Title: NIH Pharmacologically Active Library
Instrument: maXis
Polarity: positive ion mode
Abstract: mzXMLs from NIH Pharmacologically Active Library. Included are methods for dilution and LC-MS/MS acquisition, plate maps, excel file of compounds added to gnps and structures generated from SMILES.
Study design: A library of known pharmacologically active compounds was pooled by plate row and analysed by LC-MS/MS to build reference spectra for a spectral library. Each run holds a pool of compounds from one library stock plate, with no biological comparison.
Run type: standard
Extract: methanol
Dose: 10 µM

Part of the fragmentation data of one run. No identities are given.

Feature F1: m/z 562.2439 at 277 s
68.0003 6
123.1238 8
126.9942 7
132.8789 7
163.8705 8
188.1238 6
222.7830 6
250.0851 6
250.1771 100
251.1262 17
251.1803 8
252.1292 6
253.1158 6
253.1854 6
291.8521 7
310.2772 8
330.9441 7
526.4210 6

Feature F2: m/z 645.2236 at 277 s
93.9960 5
94.0713 5
130.1559 5
166.0612 5
278.7388 5
311.1161 7
316.0922 5
319.3275 5
325.0806 8
331.0953 28
332.0940 15
334.1053 100
335.1098 39
336.0999 7
336.2184 5
337.0886 8
352.1132 9
354.0567 5

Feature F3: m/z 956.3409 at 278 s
331.0964 5
334.1057 100
335.1089 16
352.1151 12

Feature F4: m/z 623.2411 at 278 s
254.0841 4
264.0685 5
265.0741 4
266.0804 7
269.1048 7
280.0968 8
281.1025 5
282.0759 38
283.0792 8
297.0995 48
298.1037 10
312.1233 100
313.1256 24

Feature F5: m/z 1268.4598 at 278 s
184.1350 5
192.9451 5
250.1794 4
308.0479 4
312.1157 9
331.0960 5
332.0921 4
334.1055 100
335.1071 15
336.1064 12
352.1122 27
353.1262 9
386.0538 4
443.0233 4
486.6574 7
594.8964 5
653.3182 5
751.6714 4

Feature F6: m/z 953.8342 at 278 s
331.0951 7
334.1053 100
335.1088 24
352.1188 15
486.6689 5

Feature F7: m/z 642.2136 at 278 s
133.0533 16
177.0317 17
250.1763 14
268.8691 17
289.1348 14
300.1383 25
304.0681 15
313.1303 16
324.0786 18
331.0998 48
332.1021 24
332.1420 18
334.1050 100
352.1047 15
352.1464 16
386.0577 14
390.1001 16
513.2207 15

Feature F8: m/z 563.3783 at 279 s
159.1030 4
170.2005 4
195.1910 3
210.9748 3
217.2418 3
250.1782 49
251.1792 10
252.1630 4
311.1155 4
359.0521 5
359.0785 5
368.0801 5
369.0583 4
428.4619 4
479.2552 4
492.2611 4
543.6472 4
563.3758 100

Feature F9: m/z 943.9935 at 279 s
174.8459 39
203.0289 38
250.1826 38
282.0782 48
289.1822 38
296.9093 44
312.1204 100
327.1207 39
331.1105 39
369.7353 37
412.7517 38
442.9144 44
474.2533 48
525.0198 44
528.0066 41
585.1358 38
685.4218 45
943.9908 60

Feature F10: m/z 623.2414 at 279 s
127.9852 55
146.0541 31
167.0732 36
230.1205 35
265.0773 74
269.1923 35
273.3390 41
282.0706 100
284.1109 31
284.1378 37
297.0948 50
311.1857 30
312.1248 48
313.1324 34
314.1843 32
316.1382 40
361.0536 31
507.0443 37

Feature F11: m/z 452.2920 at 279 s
152.1291 34
159.1005 42
165.0726 32
167.0807 31
197.1021 45
199.0791 46
210.0998 38
213.0875 32
221.8540 44
222.9612 32
223.0789 51
225.2464 32
283.1891 36
296.1631 100
297.1747 58
323.2195 37
341.0052 34
352.9797 35

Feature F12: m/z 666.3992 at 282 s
124.9859 5
146.0638 5
150.0011 5
161.0967 12
163.1071 6
187.1070 6
192.1140 6
215.9209 5
245.0434 5
250.1781 100
251.1222 6
251.1847 19
321.1866 5
373.6532 5
383.1578 6
401.1847 5
404.8606 5
439.2140 7

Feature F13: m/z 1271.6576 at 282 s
437.1947 5
439.2089 100
440.2123 24
441.2144 6
457.2203 11
458.2213 4

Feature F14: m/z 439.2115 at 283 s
122.0814 24
123.0244 20
124.0309 8
137.0919 27
196.0930 26
236.1038 20
253.1664 21
291.1216 22
296.1623 32
297.0706 21
303.1249 19
311.3017 19
379.1905 23
421.2420 24
437.1905 22
437.2363 18
439.2128 100

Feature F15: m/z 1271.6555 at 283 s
437.1924 4
439.2096 100
440.2112 24
457.2181 11

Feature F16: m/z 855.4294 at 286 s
129.8473 22
210.8996 24
273.1218 36
283.0819 25
294.9235 32
367.1108 43
381.2161 30
384.1517 23
439.2103 100
440.1777 24
441.2090 65
457.2253 34
458.2368 24
498.6937 26
524.0306 24
570.9433 25
688.4055 30
719.9498 24

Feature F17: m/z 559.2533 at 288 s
123.0249 100
124.0265 21
140.0674 46
187.0961 31
190.1122 38
191.1126 28
203.0941 28
219.1466 86
220.1591 30
250.1701 23
258.9435 23
272.9016 24
349.2170 28
394.7882 26
403.2403 28
439.8245 22
447.2982 22
451.4963 30

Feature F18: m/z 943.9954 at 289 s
115.0369 48
128.9530 41
235.1384 53
282.0417 53
288.7629 50
336.8466 51
357.1954 50
357.2556 49
361.8939 40
432.8651 35
454.7842 39
473.1230 40
528.8716 46
547.0539 45
575.2653 52
685.4430 37
835.7678 73
943.9849 100

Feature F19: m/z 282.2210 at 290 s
91.0726 20
92.0610 20
105.9465 24
167.9774 24
169.0910 19
178.1536 19
182.1004 29
185.1194 20
195.0547 22
196.1183 22
196.8405 24
197.1187 51
198.1295 21
206.9498 21
210.1277 100
220.9419 21
227.1142 25
238.1509 22

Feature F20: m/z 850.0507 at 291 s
158.9549 29
291.1451 30
409.2050 25
437.1278 26
464.8730 21
482.9789 22
511.9860 24
578.9272 25
583.9615 24
589.1095 23
694.9956 24
725.5037 22
742.1958 34
751.9824 29
807.6866 20
808.0052 100
808.9824 22
809.0221 39

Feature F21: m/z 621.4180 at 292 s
131.0543 7
185.9245 8
197.0164 8
241.0653 7
266.1736 8
313.9337 6
332.3393 10
339.9840 8
387.3022 7
444.8263 8
446.7635 9
446.8140 7
481.9952 6
556.9391 6
562.0186 8
576.0383 7
581.8040 6
621.4204 100

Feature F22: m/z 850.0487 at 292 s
175.0011 32
185.1112 34
236.9637 32
302.8961 32
401.1884 35
416.8090 40
460.9846 36
471.9636 33
476.9572 40
599.9750 33
655.9711 50
675.9605 30
741.5343 39
807.9862 62
808.9920 100
809.0052 54
809.1238 32
809.9662 30

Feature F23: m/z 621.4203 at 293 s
158.0428 3
161.0646 2
215.1289 2
245.9382 3
273.1809 2
309.0896 3
328.3565 3
338.3932 2
342.0606 2
347.3262 2
389.2608 2
389.8680 3
431.2719 2
453.2062 3
534.2076 2
574.7779 2
605.3300 2
621.4171 100

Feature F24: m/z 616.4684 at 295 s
117.0913 71
157.1233 82
158.9297 69
175.1301 100
233.7363 82
266.8949 68
304.9987 53
315.1055 55
327.1493 71
328.8940 71
334.1107 98
354.1471 55
381.2042 81
429.2859 97
431.0692 48
448.8018 79
545.3792 68
586.3589 71

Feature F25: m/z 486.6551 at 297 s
280.0976 96
297.0948 41
299.6938 29
301.0477 59
309.0610 51
311.0481 36
311.1099 76
312.1208 34
316.0764 82
316.1772 48
317.0858 40
324.0841 46
325.0830 86
331.0957 100
368.0448 61
372.0724 64
373.0689 33
386.0585 56

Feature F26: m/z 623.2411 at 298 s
167.0686 4
266.0815 7
269.1049 4
279.0892 5
280.0966 6
282.0761 34
283.0797 7
284.1265 6
297.1006 32
298.1029 7
312.1231 100
313.1253 23
621.4172 5

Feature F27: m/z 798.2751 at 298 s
95.0526 8
235.9265 7
280.0957 11
301.0806 6
317.0992 7
324.0911 6
325.0728 11
331.0976 100
332.1023 17
333.0977 12
334.1011 8
335.1110 12
340.0872 6
340.1496 7
480.1754 9
480.6989 7
487.0602 7
524.1405 7

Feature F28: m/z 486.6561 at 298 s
52.9541 42
224.0712 46
236.1100 42
264.0692 58
276.2028 46
280.0951 100
281.0994 44
282.1420 41
286.0333 47
308.0682 43
309.0585 41
311.1096 50
316.0636 50
318.0665 57
324.0435 43
331.1057 80
354.0241 57
368.8139 50

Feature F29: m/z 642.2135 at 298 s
331.0958 12
334.1053 100
335.1091 12

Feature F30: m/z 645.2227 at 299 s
184.1297 19
214.9131 16
222.8008 15
255.0541 20
294.8689 17
325.0829 21
334.1042 100
335.1093 50
336.1200 15
363.1177 17
388.0548 18
404.9646 16
408.0183 16
463.9938 19
477.7663 15
487.6706 15
524.0991 16
524.7235 20

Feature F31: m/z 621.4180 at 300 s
89.8781 13
124.9414 17
126.9673 15
236.0579 16
274.1491 15
295.8027 13
304.8774 15
322.8441 16
352.9724 15
363.2126 17
387.7413 16
390.8947 14
395.9438 14
414.7802 14
444.6629 14
447.9846 16
547.6503 13
621.4172 100

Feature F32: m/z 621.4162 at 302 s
133.9847 31
234.8972 29
264.9153 29
288.9216 21
296.1484 24
300.8732 28
305.1762 20
320.8836 23
358.1475 20
376.9225 32
389.0944 21
425.1436 21
450.0172 26
452.8250 23
529.1596 22
619.3020 23
619.3994 100
621.4077 46

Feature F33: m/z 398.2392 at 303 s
157.0136 42
202.1166 39
208.1166 44
210.9399 28
259.1739 37
264.1382 36
296.1996 26
309.0825 39
314.1734 32
318.1618 28
324.2040 44
334.8619 49
342.9150 25
367.1296 37
369.0350 43
376.8759 27
395.8958 32
398.2440 100

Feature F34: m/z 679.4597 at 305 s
288.8674 9
303.1074 8
327.2286 13
331.2154 10
334.1158 12
338.8766 12
355.2005 10
395.1281 10
410.9299 9
489.1394 9
501.9924 9
537.1228 8
550.6255 11
570.8052 9
572.8279 9
613.6190 9
633.9993 11
679.4568 100

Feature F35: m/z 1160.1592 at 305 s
98.9947 15
133.9800 15
175.9634 16
179.9726 13
235.1626 13
236.0547 13
239.1597 100
240.1978 16
241.0622 13
250.1856 13
259.0651 12
505.2395 15
533.9730 14
538.3927 13
669.0546 14
943.9455 23
943.9712 13
943.9905 16

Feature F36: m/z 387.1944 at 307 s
58.0353 28
96.9520 19
128.9666 18
142.0815 20
175.0157 100
196.8882 21
216.8813 21
227.0484 19
236.8905 20
263.9381 22
275.0595 23
275.9647 21
280.1263 30
285.2697 18
287.8504 24
341.1928 21
341.2370 37
360.2488 23

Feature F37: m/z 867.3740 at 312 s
198.0152 7
224.9419 6
267.0935 6
375.4134 6
377.3943 6
405.9024 6
416.0336 6
422.8488 6
452.6685 6
453.1657 100
453.2488 6
454.1724 37
455.1659 24
545.8074 6
589.1243 6
594.1493 7
600.1266 6
657.3690 6

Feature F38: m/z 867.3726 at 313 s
97.1009 7
133.9870 7
283.9902 7
301.0804 10
322.8511 7
339.3826 8
383.1888 7
410.1276 8
423.1926 8
437.1819 22
452.2620 7
453.1682 100
454.1670 32
455.1703 31
456.1941 8
563.2510 8
565.1278 9
567.6714 8

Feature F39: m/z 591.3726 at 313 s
126.0561 41
133.1015 47
170.0863 32
197.1196 31
213.0991 30
296.1587 24
304.8460 27
306.1609 24
310.1404 27
343.9259 26
351.1014 43
389.4400 28
447.7697 43
526.8867 27
545.3488 29
546.4537 43
559.1725 36
591.3721 100

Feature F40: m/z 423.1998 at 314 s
105.0716 21
107.0825 16
123.1215 17
129.9539 15
131.1751 22
147.8661 18
151.0217 17
176.9391 14
202.0998 14
229.1463 14
261.1999 20
295.1526 14
295.2108 20
319.8221 15
337.0072 16
341.2294 16
359.2331 15
423.1990 100

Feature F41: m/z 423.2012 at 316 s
118.9895 23
141.1838 21
142.0838 30
151.1171 20
180.0208 23
193.1609 22
202.1083 25
206.1089 26
254.0443 27
271.1945 23
273.1219 23
278.0979 22
279.9097 20
295.1561 20
313.2114 23
359.2495 23
406.8854 21
423.1965 100

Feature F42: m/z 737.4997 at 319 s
208.0565 11
251.2067 9
254.9206 8
263.9250 12
273.1580 9
291.1452 9
293.8717 10
306.1435 10
334.0214 9
421.0131 11
444.0460 8
503.6752 12
546.0491 8
592.0988 9
691.4481 8
692.7256 8
697.1854 10
737.4965 100

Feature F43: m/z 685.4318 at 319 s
174.0914 55
197.0528 53
202.0743 70
214.0997 81
231.0907 52
244.0598 52
262.9785 57
298.9086 53
303.1248 51
331.2228 53
361.2806 49
411.1762 56
438.9357 53
461.0360 53
510.7528 64
516.7482 65
554.9026 53
685.4317 100

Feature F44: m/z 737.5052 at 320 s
107.9720 6
262.8881 5
278.0680 5
298.0043 5
364.1690 5
447.2939 5
522.8013 7
532.6174 7
592.5638 5
615.1387 6
626.7888 5
644.5268 5
686.8867 6
702.6140 6
711.2290 5
721.5154 5
724.3570 6
737.4999 100

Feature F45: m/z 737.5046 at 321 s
166.9214 6
233.0674 4
332.9346 4
337.0509 3
392.8486 3
438.1895 3
444.0920 4
510.5008 4
539.1503 3
570.1855 5
589.1094 3
592.6556 4
631.0610 4
639.9165 4
673.2414 4
694.7908 4
706.4438 4
737.4990 100

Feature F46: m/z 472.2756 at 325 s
119.8639 19
120.0589 100
122.0577 26
151.1196 22
159.0202 27
180.9084 22
194.0332 19
218.0434 22
223.0741 20
227.0962 23
263.0592 24
275.0957 20
309.2018 21
310.8839 23
315.2047 18
324.2509 23
348.2357 21
368.2024 23

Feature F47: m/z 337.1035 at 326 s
67.0093 60
106.9795 58
116.0488 53
122.0550 81
155.0794 81
159.1206 96
163.1858 23
194.0387 67
194.9352 56
197.9367 63
202.1054 42
227.1352 61
233.1101 67
240.1670 100
247.2071 18
251.1721 58
265.1097 54
309.1072 51

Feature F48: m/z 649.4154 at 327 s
135.1135 15
226.9431 16
255.1334 20
271.1386 15
304.8528 16
336.0200 17
339.2944 25
435.1367 16
437.2010 27
455.2379 18
487.3231 18
506.2152 18
545.3572 19
559.4453 17
603.4104 38
604.4030 20
605.3984 18
649.4150 100

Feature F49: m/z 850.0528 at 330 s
172.0019 29
236.9575 36
281.2095 31
283.1654 31
287.1042 29
294.8481 39
360.1349 30
416.8454 32
516.3289 33
518.7766 29
523.9300 34
531.3315 33
563.9828 29
623.7474 29
636.8989 29
673.0035 31
808.0033 100
809.0173 33

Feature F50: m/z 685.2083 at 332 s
107.9616 18
128.9598 19
129.0796 16
155.0274 16
158.9675 14
177.9943 16
188.0392 16
292.9410 16
298.0303 15
316.0462 17
350.0021 15
354.0971 100
355.0963 57
356.1010 45
372.1234 26
472.8241 17
486.2476 17
632.1617 15

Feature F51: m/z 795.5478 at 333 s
101.9453 15
161.0723 11
241.0933 11
259.0653 9
311.1192 9
329.1759 12
339.9183 15
357.1502 11
375.2515 12
436.9700 13
461.9170 17
463.2140 12
479.1509 14
500.1751 13
508.0623 11
614.6356 10
778.2142 12
795.5510 100

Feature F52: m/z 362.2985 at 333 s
102.0917 93
103.1000 22
119.0873 25
123.1170 25
136.9219 28
142.0720 19
154.0180 22
156.9489 23
174.9670 28
196.8463 24
202.1051 26
204.1791 24
249.9183 27
283.2660 100
288.1003 21
317.2044 24
323.2304 23
340.3288 29

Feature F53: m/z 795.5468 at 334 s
126.0337 11
142.9439 11
233.0857 10
243.9477 11
262.9299 9
296.8509 12
311.1470 11
313.8385 10
318.1867 9
364.9402 10
442.2777 12
529.9564 9
601.2578 10
635.2026 11
664.2396 11
711.4092 13
725.6750 9
795.5490 100

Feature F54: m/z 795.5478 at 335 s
262.0786 12
333.2542 15
344.1620 10
378.0322 9
396.8825 10
447.8073 10
465.1732 10
488.6772 11
521.9867 9
529.7776 11
539.0763 9
547.5753 11
685.4495 10
691.4424 10
717.0579 13
737.0911 10
772.7541 14
795.5369 100

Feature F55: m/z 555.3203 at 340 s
115.0731 14
141.0300 17
177.0266 27
183.0128 14
220.9330 14
232.9216 15
234.0865 15
249.1793 16
251.0931 15
260.9521 15
287.2157 14
289.1515 100
290.1479 15
299.1460 15
307.1408 15
307.1670 29
321.9290 18
357.2477 15

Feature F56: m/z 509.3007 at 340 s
105.0695 17
189.1461 16
192.7958 17
234.1038 17
238.0741 19
243.1309 62
245.1398 15
255.2225 19
266.1606 22
288.2217 15
288.9926 22
289.1534 100
312.9682 17
315.7949 15
419.8458 19
427.0416 15
446.2000 17
505.3335 19

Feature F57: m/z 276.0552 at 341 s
95.0505 35
123.0434 39
132.1113 25
140.9331 40
152.8149 29
154.0171 100
154.0624 18
156.0068 40
167.0783 35
173.9049 26
175.1328 34
178.9168 34
187.1150 30
189.0995 25
196.9494 21
205.0188 29
220.9862 29
266.1281 43

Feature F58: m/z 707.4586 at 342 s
70.9011 33
155.0647 35
159.9630 33
247.0448 32
271.1293 37
284.0811 30
287.1689 36
296.9097 45
298.8402 28
381.2943 32
390.2972 36
450.2290 36
545.6638 30
636.9305 30
661.4518 73
662.4369 35
662.4830 32
707.4614 100

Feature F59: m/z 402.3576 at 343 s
128.9531 33
143.0964 27
175.1120 24
214.1757 29
230.0000 26
236.1223 33
245.1526 28
246.1415 23
251.1313 24
257.0130 24
283.2597 100
284.2685 90
293.1935 24
297.9016 25
318.2867 29
327.1715 26
353.1634 29
383.9962 24

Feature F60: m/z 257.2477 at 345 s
97.0675 36
107.0536 47
127.0009 41
156.0798 34
159.0979 40
170.1017 40
171.1054 100
172.1107 41
175.1222 35
180.1489 44
183.0928 32
184.1105 75
189.0749 33
190.0724 35
211.0990 42
213.0729 33
235.0009 46
236.9882 43

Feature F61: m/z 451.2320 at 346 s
123.0420 24
143.0820 22
151.0241 20
196.0316 18
199.0667 19
223.0860 22
271.7683 21
282.1517 19
282.2788 22
296.1642 20
316.0567 20
323.2195 20
354.8630 22
359.3123 22
367.1527 23
409.6722 20
415.2462 18
451.2326 100

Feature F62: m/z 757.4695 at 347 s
150.9801 36
208.8380 21
220.9359 23
258.1469 28
288.9182 22
296.1483 23
331.2082 29
389.1728 24
407.1879 35
431.1644 26
441.1024 23
479.2507 32
512.8013 22
517.8571 26
555.2870 23
579.9524 27
690.3231 24
757.4650 100

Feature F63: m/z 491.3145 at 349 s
119.0916 23
133.0189 22
205.8747 21
215.1378 21
232.1418 24
247.1153 29
257.1510 100
258.1556 69
279.1311 25
281.1584 28
311.0735 23
315.1411 21
319.1320 24
332.8876 23
353.3015 21
368.3475 21
372.7227 22
489.3291 24

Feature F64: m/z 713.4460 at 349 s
213.1050 15
262.8720 15
277.2191 15
298.6885 21
303.1353 18
324.0145 15
394.3256 19
406.0989 13
431.8138 15
451.4879 21
463.2568 14
464.2426 15
552.3459 18
593.0485 14
606.5601 20
613.1807 13
711.3884 15
713.4381 100

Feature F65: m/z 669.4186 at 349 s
97.0225 6
193.1277 6
217.0776 5
249.0475 6
253.8985 5
258.1467 5
271.1519 6
340.0210 6
376.2236 7
407.1746 9
408.6941 5
435.2118 6
446.9111 6
478.9504 7
484.6778 6
576.3396 6
660.1785 5
669.4188 100

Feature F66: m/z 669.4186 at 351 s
85.0814 15
146.1047 15
179.9942 18
201.0572 17
238.0775 19
269.1207 16
285.1555 17
309.8428 14
314.8905 18
327.1066 17
334.3273 15
341.0422 19
371.1645 15
443.5391 20
470.7062 21
499.2954 19
532.4571 20
669.4155 100

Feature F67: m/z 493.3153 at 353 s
116.0574 9
198.9994 10
208.0020 11
215.0940 10
227.9098 10
254.7395 9
259.1100 9
262.9043 10
264.1126 11
319.8648 10
330.7738 13
343.1365 9
357.1448 10
362.2800 9
381.1817 9
457.2959 10
467.1459 10
493.3132 100

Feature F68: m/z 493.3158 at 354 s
111.0376 34
157.0885 35
171.0818 29
215.0851 29
227.0302 32
237.0465 36
255.1271 27
260.1650 37
269.9830 33
302.2106 29
376.3045 32
383.1444 29
410.1154 29
430.1938 26
456.7681 27
460.8009 29
491.7709 36
493.3111 100

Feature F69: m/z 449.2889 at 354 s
116.9940 20
145.0432 20
171.0662 22
191.9980 18
200.1071 19
208.0048 17
241.9499 18
252.9890 18
259.9629 20
269.9928 18
270.2382 20
272.0242 24
301.2323 20
347.8680 18
383.0848 21
395.2349 25
423.1679 28
449.2855 100

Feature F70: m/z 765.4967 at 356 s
119.0502 47
266.8916 53
321.1294 43
357.1481 58
358.9651 51
359.0669 44
372.1615 54
421.2496 61
431.8257 42
463.0935 53
544.3060 66
549.1645 43
602.3171 43
685.4474 58
686.4462 100
699.7623 43
717.8094 48
720.4993 45

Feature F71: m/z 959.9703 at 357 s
158.9700 19
203.0373 24
296.1758 24
297.2386 24
313.8209 26
326.9083 17
382.2115 18
383.1518 17
386.8481 17
417.8215 23
523.1926 18
603.2214 24
685.1611 19
685.4313 100
686.4425 36
687.4417 28
779.9581 17
851.8161 18

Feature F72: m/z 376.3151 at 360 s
102.0910 100
123.1181 29
124.1262 36
128.1090 47
198.9516 25
200.9723 32
202.1102 54
228.1170 22
228.1802 33
251.1531 22
255.2304 24
294.1754 24
302.1968 39
311.2954 57
312.2993 28
318.2685 21
368.3403 46
369.3552 23

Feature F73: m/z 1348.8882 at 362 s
129.9833 14
361.9541 15
421.2216 10
542.2001 10
685.4356 100
686.4286 53
687.4482 18
687.5438 10
780.0691 12
859.9034 10
860.6506 15
918.8106 14
956.9525 12
996.9193 10
997.7615 10
1032.9391 11
1195.6016 10
1272.0820 10

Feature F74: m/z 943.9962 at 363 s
146.1671 21
275.2077 29
281.1803 29
284.2350 27
284.2584 22
309.1386 22
345.1707 21
405.1046 20
429.0345 24
654.0863 21
685.2548 22
685.4375 100
686.4312 61
686.4901 22
687.4409 25
787.2006 22
853.5594 28
943.9954 58
